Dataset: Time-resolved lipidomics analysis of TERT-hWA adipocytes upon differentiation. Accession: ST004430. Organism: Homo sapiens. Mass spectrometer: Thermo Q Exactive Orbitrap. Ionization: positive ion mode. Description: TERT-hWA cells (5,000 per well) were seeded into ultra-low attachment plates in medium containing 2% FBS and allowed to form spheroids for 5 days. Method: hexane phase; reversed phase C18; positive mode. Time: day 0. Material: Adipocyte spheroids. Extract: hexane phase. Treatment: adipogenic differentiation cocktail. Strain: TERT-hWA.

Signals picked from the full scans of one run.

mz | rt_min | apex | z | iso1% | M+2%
276.2174 | 28.70 | 6.7e4 | - | - | -
268.1991 | 28.70 | 6.0e4 | - | - | -
281.2109 | 28.70 | 5.5e4 | - | - | -
332.9994 | 28.74 | 1.2e5 | - | - | -
302.1965 | 28.74 | 1.1e5 | - | - | -
325.1995 | 28.74 | 9.7e4 | - | - | -
409.3726 | 28.74 | 8.8e4 | - | - | -
339.1784 | 28.74 | 6.5e4 | - | - | -
672.5262 | 28.74 | 6.4e4 | - | - | -
628.1941 | 28.74 | 6.0e4 | - | - | -
405.3003 | 28.74 | 4.3e4 | - | - | -
407.2795 | 28.79 | 7.9e4 | - | - | -
462.1471 | 28.79 | 7.4e4 | - | - | -
267.2320 | 28.79 | 7.3e4 | - | - | -
391.2638 | 28.83 | 4.8e4 | - | - | -
324.2749 | 28.88 | 1.6e5 | - | - | -
409.9181 | 28.88 | 5.1e4 | - | - | -
527.4356 | 28.92 | 1.5e5 | - | - | -
658.5109 | 28.92 | 1.3e5 | - | - | -
513.3717 | 28.92 | 8.8e4 | - | - | -
646.4599 | 28.92 | 6.8e4 | - | - | -
305.1722 | 28.92 | 6.4e4 | - | - | -
341.2674 | 28.92 | 4.7e4 | - | - | -
297.2056 | 28.96 | 6.0e4 | - | - | -
290.9526 | 28.96 | 5.8e4 | - | - | -
750.7943 | 28.96 | 5.6e4 | - | - | -
563.8224 | 28.96 | 5.2e4 | - | - | -
278.1317 | 29.01 | 8.2e4 | - | - | -
338.2691 | 29.05 | 1.4e5 | - | - | -
377.2690 | 29.05 | 7.5e4 | - | - | -
293.2099 | 29.05 | 7.4e4 | - | - | -
353.2301 | 29.05 | 5.9e4 | - | - | -
405.2639 | 29.05 | 5.0e4 | - | - | -
268.1992 | 29.05 | 5.0e4 | - | - | -
265.2166 | 29.10 | 1.9e5 | - | - | -
317.3054 | 29.10 | 1.0e5 | - | - | -
688.5218 | 29.10 | 5.2e4 | - | - | -
479.3936 | 29.14 | 1.2e5 | - | - | -
295.2269 | 29.14 | 1.0e5 | - | - | -
368.2924 | 29.14 | 7.6e4 | - | - | -
399.2499 | 29.14 | 7.2e4 | - | - | -
355.1733 | 29.14 | 6.6e4 | - | - | -
536.8034 | 29.14 | 6.4e4 | - | - | -
346.0321 | 29.14 | 5.8e4 | - | - | -
339.2889 | 29.14 | 4.8e4 | - | - | -
327.1418 | 29.19 | 1.9e5 | - | - | -
450.3584 | 29.19 | 1.4e5 | - | - | -
400.8847 | 29.19 | 6.8e4 | - | - | -
330.9002 | 29.23 | 2.0e5 | - | - | -
456.2302 | 29.23 | 6.2e4 | - | - | -
387.1360 | 29.23 | 5.6e4 | - | - | -
305.2453 | 29.23 | 5.1e4 | - | - | -
585.4771 | 29.27 | 6.6e4 | - | - | -
269.0745 | 29.27 | 5.5e4 | - | - | -
441.2108 | 29.32 | 6.6e4 | - | - | -
360.2379 | 29.32 | 5.3e4 | - | - | -
267.2686 | 29.32 | 4.7e4 | - | - | -
281.1653 | 29.36 | 1.3e5 | - | - | -
332.0059 | 29.36 | 1.0e5 | - | - | -
402.3582 | 29.36 | 6.5e4 | - | - | -
276.8787 | 29.41 | 8.8e4 | - | - | -
341.1946 | 29.41 | 7.9e4 | - | - | -
286.2016 | 29.41 | 6.8e4 | - | - | -
538.1461 | 29.41 | 6.0e4 | - | - | -
330.1914 | 29.41 | 5.3e4 | - | - | -
279.1943 | 29.41 | 5.2e4 | - | - | -
301.9884 | 29.45 | 6.1e4 | - | - | -
442.3020 | 29.50 | 1.1e5 | - | - | -
293.1962 | 29.50 | 8.9e4 | - | - | -
334.2951 | 29.50 | 6.2e4 | - | - | -
419.3522 | 29.50 | 5.1e4 | - | - | -
298.2458 | 29.50 | 5.0e4 | - | - | -
343.1733 | 29.54 | 1.1e5 | - | - | -
439.8724 | 29.54 | 6.8e4 | - | - | -
290.2774 | 29.54 | 5.1e4 | - | - | -
308.9405 | 29.58 | 1.4e5 | - | - | -
265.1050 | 29.58 | 7.3e4 | - | - | -
364.3425 | 29.63 | 2.0e5 | - | - | -
300.2021 | 29.63 | 1.4e5 | - | - | -
274.8817 | 29.63 | 1.2e5 | - | - | -
416.3741 | 29.63 | 6.6e4 | - | - | -
405.2639 | 29.63 | 5.8e4 | - | - | -
594.6021 | 29.63 | 5.3e4 | - | - | -
323.1823 | 29.63 | 5.0e4 | - | - | -
255.1211 | 29.67 | 8.6e4 | - | - | -
478.9273 | 29.67 | 5.8e4 | - | - | -
316.2121 | 29.67 | 5.7e4 | - | - | -
307.1520 | 29.67 | 5.7e4 | - | - | -
560.4239 | 29.67 | 5.4e4 | - | - | -
283.1902 | 29.72 | 8.1e4 | - | - | -
363.3110 | 29.72 | 4.7e4 | - | - | -
398.8880 | 29.76 | 1.9e5 | - | - | -
709.8260 | 29.80 | 6.0e4 | - | - | -
310.2004 | 29.80 | 5.6e4 | - | - | -
365.3459 | 29.80 | 4.6e4 | - | - | -
274.1717 | 29.80 | 4.4e4 | - | - | -
524.8347 | 29.85 | 6.4e4 | - | - | -
319.2845 | 29.85 | 6.2e4 | - | - | -
326.2543 | 29.89 | 6.8e4 | - | - | -
555.1774 | 29.89 | 5.4e4 | - | - | -
336.2382 | 29.89 | 5.2e4 | - | - | -
322.2956 | 29.89 | 4.8e4 | - | - | -
261.2428 | 29.94 | 1.3e5 | - | - | -
818.7815 | 29.94 | 5.6e4 | - | - | -
253.1801 | 29.98 | 1.6e5 | - | - | -
541.4512 | 29.98 | 7.9e4 | - | - | -
334.2951 | 29.98 | 4.7e4 | - | - | -
301.9007 | 30.02 | 1.1e5 | - | - | -
257.0998 | 30.02 | 7.9e4 | - | - | -
281.0998 | 30.02 | 5.0e4 | - | - | -
356.2794 | 30.07 | 1.5e5 | - | - | -
397.1840 | 30.07 | 8.9e4 | - | - | -
286.2381 | 30.07 | 5.5e4 | - | - | -
278.1601 | 30.07 | 4.8e4 | - | - | -
272.2225 | 30.11 | 5.2e4 | - | - | -
309.2839 | 30.16 | 6.3e4 | - | - | -
291.1567 | 30.16 | 5.0e4 | - | - | -
400.8847 | 30.20 | 6.7e4 | - | - | -
290.9526 | 30.20 | 5.7e4 | - | - | -
418.2441 | 30.20 | 5.2e4 | - | - | -
391.3111 | 30.20 | 4.8e4 | - | - | -
272.2588 | 30.20 | 4.3e4 | - | - | -
297.1689 | 30.25 | 9.4e4 | - | - | -
300.1811 | 30.25 | 5.7e4 | - | - | -
334.8372 | 30.25 | 4.8e4 | - | - | -
346.0320 | 30.25 | 4.5e4 | - | - | -
410.9402 | 30.29 | 5.6e4 | - | - | -
402.8248 | 30.33 | 8.3e4 | - | - | -
568.3250 | 30.33 | 5.5e4 | - | - | -
300.2170 | 30.33 | 5.2e4 | - | - | -
255.2322 | 30.38 | 1.7e5 | - | - | -
311.2948 | 30.38 | 5.8e4 | - | - | -
268.1992 | 30.38 | 5.4e4 | - | - | -
478.1788 | 30.42 | 9.3e4 | - | - | -
276.1446 | 30.42 | 5.9e4 | - | - | -
298.2458 | 30.42 | 5.6e4 | - | - | -
322.2955 | 30.47 | 5.8e4 | - | - | -
300.1137 | 30.47 | 4.9e4 | - | - | -
278.1602 | 30.47 | 4.6e4 | - | - | -
378.2128 | 30.51 | 1.4e5 | - | - | -
297.1313 | 30.51 | 1.1e5 | - | - | -
538.1461 | 30.51 | 6.5e4 | - | - | -
289.1777 | 30.51 | 6.1e4 | - | - | -
381.3412 | 30.51 | 6.0e4 | - | - | -
329.2109 | 30.51 | 5.5e4 | - | - | -
429.8441 | 30.51 | 4.7e4 | - | - | -
538.8004 | 30.56 | 6.2e4 | - | - | -
477.3332 | 30.56 | 6.1e4 | - | - | -
334.2951 | 30.56 | 5.6e4 | - | - | -
563.8221 | 30.60 | 5.8e4 | - | - | -
253.1207 | 30.60 | 4.8e4 | - | - | -
268.1757 | 30.64 | 8.1e4 | - | - | -
341.2673 | 30.64 | 5.6e4 | - | - | -
429.3192 | 30.64 | 5.4e4 | - | - | -
329.1575 | 30.69 | 1.7e5 | - | - | -
281.1364 | 30.69 | 1.1e5 | - | - | -
553.1985 | 30.69 | 8.0e4 | - | - | -
480.1585 | 30.69 | 7.6e4 | - | - | -
468.8725 | 30.69 | 5.7e4 | - | - | -
336.2383 | 30.69 | 4.9e4 | - | - | -
323.1829 | 30.69 | 4.7e4 | - | - | -
277.1781 | 30.73 | 6.8e4 | - | - | -
359.2053 | 30.73 | 4.9e4 | - | - | -
456.8476 | 30.78 | 6.0e4 | - | - | -
777.8134 | 30.78 | 5.6e4 | - | - | -
546.9147 | 30.78 | 5.2e4 | - | - | -
344.8661 | 30.82 | 1.4e5 | - | - | -
283.1156 | 30.82 | 1.2e5 | - | - | -
371.1014 | 30.82 | 6.1e4 | - | - | -
585.4764 | 30.82 | 5.8e4 | - | - | -
357.2037 | 30.82 | 5.3e4 | - | - | -
534.8633 | 30.86 | 1.3e5 | - | - | -
476.4193 | 30.86 | 5.2e4 | - | - | -
286.1652 | 30.86 | 5.0e4 | - | - | -
774.2738 | 30.91 | 6.6e4 | - | - | -
301.9883 | 30.91 | 6.2e4 | - | - | -
493.4449 | 30.91 | 5.2e4 | - | - | -
262.0507 | 30.95 | 1.5e5 | - | - | -
832.2417 | 30.95 | 7.4e4 | - | - | -
279.1210 | 30.95 | 7.4e4 | - | - | -
252.0507 | 30.95 | 5.7e4 | - | - | -
304.2124 | 30.95 | 4.9e4 | - | - | -
644.4953 | 31.00 | 1.2e5 | - | - | -
311.2561 | 31.00 | 1.2e5 | - | - | -
288.2172 | 31.00 | 6.4e4 | - | - | -
290.9526 | 31.00 | 5.2e4 | - | - | -
295.9426 | 31.00 | 5.1e4 | - | - | -
395.3565 | 31.04 | 1.4e5 | - | - | -
628.1939 | 31.04 | 6.2e4 | - | - | -
402.3581 | 31.04 | 5.7e4 | - | - | -
310.2003 | 31.04 | 5.6e4 | - | - | -
285.1312 | 31.09 | 1.6e5 | - | - | -
331.2235 | 31.09 | 1.1e5 | - | - | -
351.3304 | 31.09 | 9.6e4 | - | - | -
305.2455 | 31.09 | 7.1e4 | - | - | -
606.7877 | 31.09 | 5.3e4 | - | - | -
702.5370 | 31.13 | 7.9e4 | - | - | -
439.8724 | 31.13 | 6.8e4 | - | - | -
326.2542 | 31.13 | 5.8e4 | - | - | -
391.2636 | 31.13 | 4.5e4 | - | - | -
